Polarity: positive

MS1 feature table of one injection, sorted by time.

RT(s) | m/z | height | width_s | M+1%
1011 | 394.331 | 9.1e1 | 5 | -
1011 | 728.583 | 7.8e1 | 8 | -
1011 | 730.708 | 3.3e1 | 4 | -
1011 | 480.418 | 1.4e2 | 5 | -
1011 | 746.572 | 8.5e1 | 4 | -
1011 | 689.557 | 7.8e1 | 5 | -
1011 | 498.496 | 6.3e1 | 8 | -
1011 | 313.229 | 5.0e1 | 5 | -
1011 | 755.627 | 4.8e1 | 5 | -
1011 | 195.118 | 3.6e1 | 6 | -
1012 | 507.451 | 1.4e2 | 14 | -
1012 | 498.393 | 1.4e2 | 9 | -
1012 | 520.469 | 1.1e2 | 6 | -
1012 | 676.646 | 1.0e2 | 7 | -
1012 | 671.562 | 9.8e1 | 6 | -
1012 | 683.561 | 9.0e1 | 6 | -
1012 | 751.531 | 6.7e1 | 5 | -
1012 | 711.598 | 6.3e1 | 8 | -
1012 | 458.362 | 6.0e1 | 6 | -
1012 | 628.533 | 1.4e2 | 5 | -
1012 | 499.395 | 1.4e2 | 41 | -
1012 | 641.530 | 1.2e2 | 14 | -
1012 | 525.420 | 1.1e2 | 6 | -
1012 | 703.559 | 1.1e2 | 4 | -
1012 | 660.622 | 9.9e1 | 8 | -
1012 | 422.358 | 6.9e1 | 5 | -
1012 | 742.604 | 6.4e1 | 5 | -
1012 | 713.608 | 6.1e1 | 3 | -
1013 | 521.462 | 1.4e2 | 23 | -
1013 | 512.412 | 1.4e2 | 4 | -
1013 | 496.446 | 1.3e2 | 3 | -
1013 | 552.532 | 1.3e2 | 5 | -
1013 | 643.532 | 1.2e2 | 6 | -
1013 | 532.457 | 1.2e2 | 3 | -
1013 | 662.645 | 1.1e2 | 10 | -
1013 | 411.349 | 9.2e1 | 3 | -
1013 | 433.343 | 8.7e1 | 13 | -
1013 | 514.413 | 8.2e1 | 8 | -
1013 | 624.514 | 8.1e1 | 4 | -
1013 | 790.597 | 6.7e1 | 9 | -
1013 | 495.361 | 6.4e1 | 3 | -
1013 | 756.609 | 5.0e1 | 6 | -
1013 | 833.639 | 4.7e1 | 4 | -
1013 | 555.453 | 1.2e2 | 17 | -
1013 | 335.273 | 1.1e2 | 7 | -
1013 | 366.314 | 9.5e1 | 12 | -
1013 | 405.310 | 9.2e1 | 9 | -
1013 | 596.502 | 9.0e1 | 8 | -
1013 | 695.577 | 7.8e1 | 4 | -
1013 | 354.284 | 6.9e1 | 50 | -
1013 | 704.534 | 5.8e1 | 5 | -
1013 | 772.613 | 5.3e1 | 6 | -
1013 | 653.665 | 3.5e1 | 4 | -
1014 | 586.482 | 1.5e2 | 9 | -
1014 | 453.399 | 1.4e2 | 9 | -
1014 | 423.351 | 1.3e2 | 7 | -
1014 | 541.443 | 1.2e2 | 6 | -
1014 | 664.636 | 1.1e2 | 6 | -
1014 | 567.461 | 9.7e1 | 6 | -
1014 | 490.416 | 9.0e1 | 5 | -
1014 | 696.585 | 8.8e1 | 4 | -
1014 | 697.578 | 8.4e1 | 13 | -
1014 | 682.586 | 7.9e1 | 8 | -
1014 | 716.554 | 7.2e1 | 4 | -
1014 | 336.290 | 5.2e1 | 14 | -
1014 | 702.678 | 4.9e1 | 6 | -
1014 | 598.511 | 1.4e2 | 9 | -
1014 | 626.541 | 1.2e2 | 7 | -
1014 | 518.449 | 9.6e1 | 12 | -
1014 | 403.300 | 9.2e1 | 7 | -
1014 | 446.342 | 7.8e1 | 8 | -
1014 | 417.307 | 7.7e1 | 12 | -
1014 | 460.362 | 7.0e1 | 11 | -
1014 | 382.325 | 5.6e1 | 4 | -
1014 | 434.364 | 5.1e1 | 5 | -
1014 | 795.560 | 4.7e1 | 3 | -
1014 | 412.370 | 4.6e1 | 10 | -
1014 | 365.285 | 4.3e1 | 3 | -
1015 | 620.598 | 1.4e2 | 7 | -
1015 | 523.477 | 1.4e2 | 26 | -
1015 | 518.441 | 1.1e2 | 6 | -
1015 | 540.434 | 1.0e2 | 9 | -
1015 | 669.546 | 8.3e1 | 7 | -
1015 | 674.498 | 6.3e1 | 5 | -
1015 | 673.565 | 1.0e2 | 10 | -
1015 | 476.400 | 9.7e1 | 8 | -
1015 | 217.102 | 7.4e1 | 10 | -
1015 | 852.241 | 7.3e1 | 5 | -
1016 | 519.454 | 1.3e2 | 3 | -
1016 | 633.553 | 1.3e2 | 6 | -
1016 | 702.550 | 1.2e2 | 4 | -
1016 | 650.641 | 1.1e2 | 7 | -
1016 | 644.499 | 9.9e1 | 8 | -
1016 | 448.368 | 8.4e1 | 8 | -
1016 | 644.605 | 7.2e1 | 7 | -
1016 | 725.606 | 6.7e1 | 8 | -
1016 | 498.485 | 6.0e1 | 4 | -
1016 | 749.543 | 5.2e1 | 4 | -
1016 | 738.603 | 4.8e1 | 6 | -
1016 | 508.456 | 1.2e2 | 2 | -
1016 | 699.576 | 9.8e1 | 6 | -
1016 | 850.246 | 9.1e1 | 6 | -
1016 | 851.250 | 8.1e1 | 6 | -
1016 | 377.290 | 6.6e1 | 5 | -
1016 | 719.566 | 4.8e1 | 2 | -
1017 | 544.451 | 1.1e2 | 10 | -
1017 | 554.555 | 1.0e2 | 9 | -
1017 | 426.383 | 5.0e1 | 4 | -
1017 | 336.285 | 4.7e1 | 6 | -
1017 | 853.244 | 4.2e1 | 5 | -
1017 | 834.239 | 3.9e1 | 8 | -
1017 | 527.436 | 1.4e2 | 3 | -
1017 | 702.542 | 1.2e2 | 5 | -
1017 | 335.277 | 1.0e2 | 3 | -
1017 | 405.317 | 9.9e1 | 3 | -
1017 | 653.541 | 9.8e1 | 5 | -
1017 | 462.384 | 9.7e1 | 27 | -
1017 | 392.296 | 9.3e1 | 11 | -
1017 | 714.578 | 9.1e1 | 4 | -
1017 | 490.408 | 8.4e1 | 3 | -
1017 | 610.622 | 8.3e1 | 8 | -
1017 | 690.664 | 8.0e1 | 9 | -
1017 | 367.301 | 7.1e1 | 7 | -
1018 | 588.525 | 1.3e2 | 9 | -
1018 | 682.599 | 8.7e1 | 5 | -
1018 | 595.580 | 8.6e1 | 4 | -
1018 | 502.411 | 8.3e1 | 6 | -
1018 | 557.097 | 5.5e1 | 4 | -
1018 | 701.585 | 9.8e1 | 7 | -
1018 | 550.177 | 8.6e1 | 5 | -
1018 | 716.577 | 6.6e1 | 4 | -
1019 | 646.595 | 1.4e2 | 5 | -
1019 | 357.256 | 1.1e2 | 4 | -
1019 | 402.284 | 4.6e1 | 5 | -
1019 | 770.483 | 1.5e2 | 4 | -
1019 | 789.471 | 9.2e1 | 3 | -
1019 | 723.604 | 7.1e1 | 3 | -
1019 | 368.305 | 6.1e1 | 7 | -
1019 | 458.350 | 5.2e1 | 4 | -
1019 | 788.599 | 5.0e1 | 5 | -
1019 | 733.563 | 4.7e1 | 3 | -
1019 | 444.333 | 4.7e1 | 4 | -
1020 | 335.270 | 1.0e2 | 3 | -
1020 | 532.459 | 1.0e2 | 3 | -
1020 | 747.537 | 7.6e1 | 3 | -
1020 | 626.533 | 1.1e2 | 3 | -
1020 | 766.544 | 9.5e1 | 3 | -
1020 | 832.238 | 5.9e1 | 27 | 78
1021 | 354.282 | 6.5e1 | 7 | -
1021 | 642.553 | 1.5e2 | 8 | -
1021 | 643.517 | 8.5e1 | 4 | -
1021 | 497.472 | 7.2e1 | 10 | -
1021 | 385.302 | 5.8e1 | 4 | -
1022 | 703.211 | 1.4e2 | 2 | -
1022 | 704.207 | 1.2e2 | 3 | -
1022 | 669.556 | 1.1e2 | 6 | -
1022 | 526.529 | 7.6e1 | 5 | -
1022 | 704.678 | 5.8e1 | 5 | -
1022 | 495.449 | 1.3e2 | 21 | -
1022 | 702.533 | 1.2e2 | 6 | -
1022 | 502.405 | 9.7e1 | 5 | -
1022 | 457.348 | 9.6e1 | 10 | -
1022 | 754.661 | 4.7e1 | 7 | -
1022 | 936.762 | 4.6e1 | 4 | -
1023 | 467.424 | 1.4e2 | 4 | -
1023 | 567.460 | 1.1e2 | 6 | -
1023 | 488.388 | 1.1e2 | 12 | -
1023 | 540.542 | 9.8e1 | 4 | -
1023 | 727.615 | 7.8e1 | 5 | -
1023 | 533.369 | 7.6e1 | 5 | -
1023 | 740.632 | 7.5e1 | 15 | -
1023 | 175.145 | 4.8e1 | 2 | -
1023 | 427.291 | 4.4e1 | 3 | -
1023 | 587.495 | 1.5e2 | 5 | -
1023 | 522.475 | 1.5e2 | 6 | -
1023 | 439.384 | 1.4e2 | 10 | -
1023 | 568.572 | 1.3e2 | 33 | -
1023 | 687.589 | 1.2e2 | 3 | -
1023 | 539.425 | 1.2e2 | 3 | -
1023 | 701.577 | 1.1e2 | 8 | -
1023 | 490.414 | 1.1e2 | 8 | -
1023 | 431.332 | 8.8e1 | 14 | -
1023 | 322.308 | 8.7e1 | 3 | -
1023 | 394.332 | 8.5e1 | 10 | -
1023 | 713.589 | 8.3e1 | 8 | -
1023 | 460.360 | 8.1e1 | 11 | -
1023 | 408.347 | 7.3e1 | 13 | -
1023 | 788.603 | 7.1e1 | 4 | -
1023 | 692.690 | 7.1e1 | 5 | -
1023 | 973.804 | 4.6e1 | 7 | -
1024 | 629.521 | 1.5e2 | 13 | -
1024 | 599.495 | 1.4e2 | 37 | -
1024 | 453.400 | 1.3e2 | 5 | -
1024 | 582.488 | 1.0e2 | 5 | -
1024 | 406.324 | 1.0e2 | 5 | -
1024 | 746.559 | 1.0e2 | 11 | 77
1024 | 681.559 | 9.0e1 | 6 | -
1024 | 429.315 | 9.0e1 | 13 | -
1024 | 660.499 | 8.9e1 | 5 | -
1024 | 498.495 | 6.7e1 | 9 | -
1024 | 758.587 | 6.6e1 | 7 | -
1024 | 384.342 | 6.4e1 | 7 | -
1024 | 739.611 | 6.3e1 | 7 | -
1024 | 193.157 | 5.7e1 | 3 | -
1024 | 432.342 | 4.5e1 | 5 | -
1024 | 625.523 | 1.5e2 | 5 | -
1024 | 533.469 | 1.4e2 | 15 | -
1024 | 699.587 | 1.3e2 | 6 | -
1024 | 655.545 | 1.3e2 | 15 | -
1024 | 641.536 | 1.3e2 | 4 | -
1024 | 636.633 | 1.2e2 | 3 | -
1024 | 554.549 | 1.2e2 | 7 | -
1024 | 695.577 | 1.0e2 | 3 | -
1024 | 683.562 | 1.0e2 | 7 | -
1024 | 744.585 | 8.8e1 | 8 | -
1024 | 512.510 | 8.7e1 | 6 | -
1024 | 226.180 | 7.9e1 | 2 | -
1024 | 672.626 | 7.9e1 | 3 | -
1024 | 745.585 | 6.9e1 | 6 | -
1024 | 705.536 | 6.6e1 | 4 | -
1024 | 250.174 | 6.6e1 | 4 | -
1024 | 434.355 | 6.2e1 | 5 | -
1025 | 613.506 | 1.5e2 | 22 | -
1025 | 492.424 | 1.4e2 | 26 | -
1025 | 532.452 | 1.4e2 | 5 | -
1025 | 657.545 | 1.3e2 | 9 | -
1025 | 312.323 | 1.3e2 | 4 | -
1025 | 643.532 | 1.3e2 | 12 | -
1025 | 478.413 | 1.2e2 | 6 | -
1025 | 540.441 | 1.1e2 | 2 | -
1025 | 726.609 | 1.0e2 | 4 | -
1025 | 511.485 | 1.0e2 | 4 | -
1025 | 486.385 | 9.6e1 | 17 | -
1025 | 714.570 | 7.9e1 | 5 | -
1025 | 472.374 | 7.5e1 | 13 | -
1025 | 743.598 | 6.5e1 | 3 | -
1025 | 427.388 | 5.9e1 | 8 | -
1025 | 527.529 | 4.2e1 | 4 | -
1025 | 480.421 | 1.5e2 | 3 | -
1025 | 632.599 | 1.5e2 | 6 | -
1025 | 702.544 | 1.4e2 | 7 | -
1025 | 631.530 | 1.4e2 | 3 | -
1025 | 684.593 | 1.4e2 | 6 | -
1025 | 698.595 | 1.2e2 | 5 | -
1025 | 450.389 | 1.1e2 | 24 | -
1025 | 756.650 | 7.8e1 | 3 | -
1025 | 426.383 | 7.0e1 | 11 | -
1026 | 541.440 | 1.3e2 | 9 | -
1026 | 425.372 | 1.3e2 | 19 | -
1026 | 433.349 | 1.0e2 | 9 | -
1026 | 660.632 | 9.8e1 | 5 | -
1026 | 581.567 | 9.4e1 | 3 | -
1026 | 397.339 | 8.2e1 | 21 | -
1026 | 367.308 | 7.8e1 | 13 | -
1026 | 427.394 | 6.0e1 | 6 | -
1026 | 907.740 | 4.8e1 | 4 | -
1026 | 393.316 | 1.5e2 | 11 | -
1026 | 435.361 | 1.3e2 | 17 | -
1026 | 530.439 | 1.2e2 | 17 | -
1026 | 466.409 | 1.2e2 | 46 | -
1026 | 403.297 | 1.1e2 | 16 | -
1026 | 474.378 | 9.0e1 | 32 | -
1026 | 666.673 | 7.8e1 | 8 | -
1026 | 377.301 | 7.7e1 | 9 | -
1026 | 688.513 | 5.4e1 | 4 | -
1027 | 596.593 | 1.4e2 | 5 | -
1027 | 452.393 | 1.4e2 | 20 | -
1027 | 670.573 | 1.4e2 | 41 | -
1027 | 637.639 | 6.1e1 | 7 | -
1027 | 680.702 | 5.2e1 | 5 | -
1027 | 582.584 | 1.5e2 | 9 | -
1027 | 439.391 | 1.3e2 | 6 | -
1027 | 423.353 | 1.2e2 | 16 | -
1027 | 668.567 | 9.9e1 | 4 | -
1027 | 399.300 | 9.5e1 | 7 | -
1027 | 497.375 | 8.7e1 | 5 | -
1027 | 500.402 | 8.1e1 | 12 | -
1027 | 556.563 | 6.2e1 | 3 | -
1027 | 368.306 | 5.5e1 | 5 | -
1027 | 934.715 | 4.7e1 | 4 | -
1028 | 504.426 | 1.3e2 | 14 | -
1028 | 415.297 | 1.2e2 | 75 | -
1028 | 616.566 | 1.2e2 | 4 | -
1028 | 701.588 | 1.2e2 | 6 | -
1028 | 669.553 | 1.1e2 | 5 | -
1028 | 724.623 | 9.1e1 | 7 | -
1028 | 448.367 | 8.7e1 | 7 | -
1028 | 371.281 | 7.5e1 | 4 | -
1028 | 692.686 | 7.5e1 | 2 | -
1028 | 833.236 | 4.9e1 | 5 | -
1028 | 835.621 | 4.3e1 | 5 | -
1028 | 699.594 | 1.1e2 | 3 | -
1028 | 380.315 | 1.1e2 | 22 | -
1028 | 697.584 | 1.1e2 | 6 | -
1028 | 653.550 | 1.1e2 | 5 | -
1028 | 722.627 | 6.1e1 | 5 | -
1029 | 655.548 | 1.2e2 | 16 | -
1029 | 366.318 | 1.2e2 | 13 | -
1029 | 411.355 | 1.1e2 | 27 | -
1029 | 651.538 | 9.7e1 | 8 | -
1029 | 367.307 | 7.4e1 | 14 | -
1029 | 627.518 | 1.3e2 | 5 | -
1029 | 464.398 | 1.2e2 | 17 | -
1029 | 698.608 | 9.8e1 | 4 | -
1029 | 688.533 | 8.6e1 | 7 | -
1029 | 717.547 | 6.3e1 | 9 | -
1029 | 612.187 | 4.6e1 | 5 | -
1029 | 349.291 | 4.3e1 | 4 | -
1030 | 558.464 | 1.4e2 | 15 | -
1030 | 583.485 | 1.4e2 | 6 | -
1030 | 597.504 | 1.3e2 | 5 | -
1030 | 405.313 | 1.3e2 | 35 | -
1030 | 639.527 | 1.2e2 | 6 | -
1030 | 756.634 | 6.1e1 | 5 | -
1030 | 368.301 | 5.7e1 | 9 | -
1030 | 443.330 | 1.2e2 | 22 | -
1030 | 516.419 | 1.1e2 | 5 | -
1030 | 663.621 | 8.7e1 | 6 | -
1030 | 635.623 | 7.2e1 | 5 | -
1030 | 402.286 | 6.7e1 | 9 | -
1031 | 676.646 | 1.4e2 | 8 | -
1031 | 452.393 | 1.4e2 | 6 | -
1031 | 335.277 | 1.2e2 | 12 | -
1031 | 674.634 | 1.1e2 | 3 | -
1031 | 394.329 | 9.7e1 | 12 | -
1031 | 526.525 | 9.2e1 | 9 | -
1031 | 511.482 | 8.8e1 | 5 | -
1031 | 533.363 | 8.8e1 | 10 | -
1031 | 619.459 | 8.6e1 | 6 | -
1031 | 497.466 | 8.3e1 | 4 | -
1031 | 704.539 | 6.1e1 | 4 | -
1031 | 719.540 | 5.9e1 | 5 | -
1031 | 922.731 | 4.8e1 | 7 | -
1031 | 480.421 | 1.5e2 | 6 | -
1031 | 383.329 | 1.0e2 | 25 | 37
1031 | 448.368 | 8.3e1 | 33 | -
1031 | 663.460 | 6.8e1 | 5 | -
1032 | 555.448 | 1.4e2 | 12 | -
1032 | 626.534 | 1.3e2 | 5 | -
1032 | 516.429 | 1.1e2 | 50 | -
1032 | 381.316 | 1.1e2 | 35 | -
1032 | 502.411 | 1.1e2 | 6 | -
1032 | 462.385 | 9.8e1 | 35 | -
1032 | 380.322 | 8.9e1 | 16 | -
1032 | 512.516 | 8.5e1 | 3 | -
1032 | 217.104 | 8.5e1 | 16 | -
1032 | 472.371 | 6.4e1 | 16 | -
1032 | 291.250 | 4.5e1 | 9 | -
1032 | 629.533 | 1.4e2 | 4 | -
1032 | 684.570 | 1.4e2 | 7 | -
1032 | 450.381 | 1.1e2 | 9 | -
1032 | 619.584 | 1.0e2 | 4 | -
1032 | 514.410 | 6.8e1 | 3 | -
1032 | 406.324 | 6.3e1 | 9 | -
1032 | 523.392 | 4.5e1 | 5 | -
1032 | 703.675 | 4.0e1 | 5 | -
1033 | 393.313 | 1.5e2 | 26 | -
1033 | 612.522 | 1.5e2 | 11 | -
1033 | 636.630 | 1.3e2 | 9 | -
1033 | 366.315 | 1.3e2 | 26 | -
1033 | 668.593 | 1.1e2 | 6 | -
1033 | 436.373 | 9.1e1 | 4 | -
1033 | 408.348 | 9.0e1 | 12 | -
1033 | 692.697 | 7.2e1 | 5 | -
1033 | 369.314 | 7.1e1 | 5 | -
1033 | 651.651 | 6.3e1 | 5 | -
1033 | 569.585 | 4.5e1 | 5 | -
1033 | 359.230 | 3.9e1 | 4 | -
1033 | 383.325 | 8.4e1 | 8 | -
1033 | 920.721 | 7.1e1 | 13 | 86
1033 | 611.188 | 5.7e1 | 11 | -
1033 | 322.291 | 4.6e1 | 15 | -
1034 | 532.462 | 1.5e2 | 12 | -
1034 | 582.585 | 1.4e2 | 5 | -
1034 | 660.623 | 1.3e2 | 4 | -
1034 | 427.299 | 5.2e1 | 6 | -
1034 | 354.281 | 5.2e1 | 5 | -
1034 | 834.640 | 4.7e1 | 5 | -
1034 | 355.286 | 4.2e1 | 5 | -
1035 | 424.361 | 1.4e2 | 40 | -
1035 | 664.648 | 1.3e2 | 24 | -
1035 | 640.550 | 1.3e2 | 2 | -
1035 | 490.409 | 1.2e2 | 13 | -
1035 | 582.492 | 9.9e1 | 7 | -
1035 | 740.652 | 7.7e1 | 7 | -
1035 | 729.595 | 6.9e1 | 6 | -
1035 | 788.607 | 6.8e1 | 15 | -
1035 | 906.727 | 6.5e1 | 9 | -
1035 | 921.717 | 6.0e1 | 4 | -
1035 | 645.537 | 1.4e2 | 7 | -
1035 | 616.563 | 1.2e2 | 4 | -
1035 | 504.431 | 1.1e2 | 5 | -
1035 | 471.367 | 1.1e2 | 14 | -
1035 | 457.345 | 9.2e1 | 10 | -
1035 | 713.596 | 8.9e1 | 4 | -
1035 | 313.233 | 6.7e1 | 14 | -
1035 | 611.618 | 5.7e1 | 4 | -
1035 | 444.333 | 5.1e1 | 4 | -
1035 | 903.711 | 4.1e1 | 3 | -
1036 | 568.566 | 1.4e2 | 13 | -
